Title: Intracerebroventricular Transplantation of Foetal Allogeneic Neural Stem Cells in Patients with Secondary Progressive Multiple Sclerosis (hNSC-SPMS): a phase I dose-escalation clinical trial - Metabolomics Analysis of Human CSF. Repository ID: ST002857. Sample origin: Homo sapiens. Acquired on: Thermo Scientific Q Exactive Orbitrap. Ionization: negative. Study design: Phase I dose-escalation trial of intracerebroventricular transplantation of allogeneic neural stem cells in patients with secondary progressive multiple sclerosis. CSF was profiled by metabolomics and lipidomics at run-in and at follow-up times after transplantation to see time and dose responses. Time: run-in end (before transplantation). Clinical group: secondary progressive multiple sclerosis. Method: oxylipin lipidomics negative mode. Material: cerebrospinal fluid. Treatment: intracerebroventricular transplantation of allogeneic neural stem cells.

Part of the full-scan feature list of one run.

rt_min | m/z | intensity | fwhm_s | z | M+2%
2.65 | 211.0460 | 2.4e5 | 2 | - | -
2.65 | 243.0358 | 1.9e5 | 2 | - | -
2.65 | 168.9986 | 1.4e5 | 2 | - | -
2.65 | 151.9875 | 7.0e4 | 2 | - | -
2.65 | 152.9846 | 4.0e4 | 2 | - | -
2.65 | 152.9672 | 3.7e4 | 2 | - | -
2.65 | 193.0900 | 3.4e4 | 2 | - | -
2.65 | 127.0388 | 3.0e4 | 5 | - | -
2.65 | 340.9640 | 2.8e4 | 2 | - | -
2.65 | 485.9778 | 2.7e4 | 2 | - | -
2.65 | 309.0142 | 2.0e4 | 2 | - | -
2.65 | 212.0452 | 2.0e4 | 2 | - | -
2.66 | 242.0378 | 2.5e5 | 2 | 1 | -
2.66 | 371.1900 | 1.6e5 | 2 | 1 | -
2.66 | 288.0438 | 4.4e4 | 2 | - | -
2.66 | 343.9621 | 3.9e4 | 2 | - | -
2.66 | 277.0158 | 3.9e4 | 2 | - | -
2.66 | 289.0414 | 3.0e4 | 2 | - | -
2.66 | 385.9619 | 2.7e4 | 2 | - | -
2.66 | 213.0253 | 2.2e4 | 2 | - | -
2.66 | 285.1709 | 1.9e4 | 24 | - | -
2.67 | 130.9825 | 4.0e4 | 146 | - | -
2.67 | 297.1473 | 3.1e4 | 2 | - | -
2.67 | 205.9879 | 1.9e4 | 60 | - | -
2.69 | 303.9889 | 1.1e5 | 71 | - | -
2.71 | 249.9781 | 1.7e5 | 70 | - | -
2.71 | 118.9256 | 5.9e4 | 10 | - | -
2.71 | 152.9776 | 4.9e4 | 71 | - | -
2.71 | 355.1765 | 3.5e4 | 3 | - | -
2.71 | 182.0928 | 1.8e4 | 60 | - | -
2.72 | 235.9260 | 6.1e4 | 71 | - | -
2.72 | 339.1815 | 3.6e4 | 3 | - | -
2.72 | 127.0388 | 2.5e4 | 5 | - | -
2.73 | 443.1712 | 2.0e4 | 2 | - | -
2.75 | 369.1743 | 5.1e4 | 3 | - | -
2.75 | 303.1815 | 2.5e4 | 2 | - | -
2.76 | 215.1285 | 1.2e5 | 9 | 1 | -
2.76 | 390.2500 | 6.0e4 | 3 | - | -
2.76 | 431.2288 | 1.3e5 | 5 | 1 | -
2.76 | 453.2111 | 2.3e4 | 5 | - | -
2.76 | 136.9313 | 1.9e4 | 50 | - | -
2.77 | 245.0832 | 3.5e4 | 2 | - | -
2.78 | 208.0612 | 1.9e4 | 8 | - | -
2.79 | 179.0706 | 2.8e4 | 49 | - | -
2.79 | 166.0499 | 2.5e4 | 13 | - | -
2.80 | 372.2294 | 9.9e4 | 2 | 1 | -
2.80 | 178.9770 | 8.9e4 | 71 | - | -
2.80 | 116.9198 | 4.9e4 | 86 | - | -
2.80 | 357.9242 | 2.8e4 | 65 | - | -
2.80 | 264.1585 | 2.7e4 | 3 | - | -
2.80 | 114.9350 | 2.1e4 | 55 | - | -
2.81 | 310.1639 | 5.6e4 | 4 | - | -
2.81 | 232.9883 | 2.6e4 | 70 | - | -
2.81 | 775.6804 | 2.5e4 | 2 | - | -
2.81 | 288.9365 | 2.1e4 | 56 | - | -
2.81 | 237.0438 | 2.0e4 | 5 | - | -
2.83 | 118.9256 | 5.7e4 | 5 | - | -
2.83 | 226.9867 | 5.4e4 | 5 | - | -
2.83 | 353.1610 | 1.9e4 | 3 | - | -
2.83 | 351.1004 | 4.0e4 | 3 | - | -
2.83 | 201.1491 | 3.3e4 | 31 | - | -
2.85 | 225.0073 | 1.2e5 | 4 | - | -
2.85 | 443.1713 | 2.4e4 | 5 | - | -
2.85 | 226.0068 | 1.8e4 | 2 | - | -
2.85 | 300.0257 | 1.8e5 | 3 | - | -
2.85 | 301.0234 | 1.2e5 | 3 | - | -
2.85 | 345.0322 | 5.6e4 | 3 | - | -
2.85 | 353.0139 | 5.4e4 | 3 | - | -
2.85 | 367.0141 | 5.2e4 | 3 | - | -
2.85 | 355.0109 | 2.4e4 | 2 | - | -
2.88 | 255.1603 | 2.3e4 | 44 | - | -
2.89 | 118.9255 | 5.0e4 | 2 | - | -
2.89 | 127.0387 | 2.5e4 | 5 | - | -
2.90 | 251.0961 | 3.3e4 | 7 | - | -
2.90 | 301.1661 | 2.5e4 | 8 | - | -
2.91 | 369.1743 | 1.6e5 | 3 | 1 | -
2.92 | 118.9256 | 5.1e4 | 3 | - | -
2.94 | 127.0382 | 2.6e4 | 5 | - | -
2.95 | 209.0817 | 4.1e4 | 3 | - | -
2.95 | 647.1292 | 2.2e4 | 84 | - | -
2.97 | 221.9829 | 2.0e4 | 63 | - | -
2.97 | 304.0398 | 3.5e4 | 4 | - | -
2.98 | 129.9746 | 1.8e4 | 60 | - | -
2.99 | 269.1397 | 2.4e4 | 4 | - | -
2.99 | 273.1710 | 6.2e4 | 12 | - | -
3.01 | 178.9483 | 2.6e4 | 85 | - | -
3.01 | 377.0037 | 2.0e4 | 3 | - | -
3.02 | 221.0816 | 2.1e5 | 8 | 1 | -
3.02 | 289.0695 | 4.4e4 | 8 | - | -
3.03 | 302.0052 | 4.4e4 | 3 | - | -
3.03 | 347.0114 | 3.2e4 | 3 | - | -
3.04 | 301.0059 | 2.7e5 | 3 | - | -
3.04 | 282.9950 | 3.7e4 | 3 | - | -
3.04 | 303.0027 | 3.7e4 | 3 | - | -
3.04 | 281.1371 | 3.9e4 | 7 | - | -
3.06 | 299.1865 | 3.2e4 | 8 | - | -
3.06 | 211.1335 | 2.7e4 | 35 | - | -
3.06 | 329.2336 | 2.0e4 | 5 | - | -
3.06 | 362.1725 | 3.6e4 | 2 | - | -
3.07 | 317.1971 | 4.1e4 | 3 | - | -
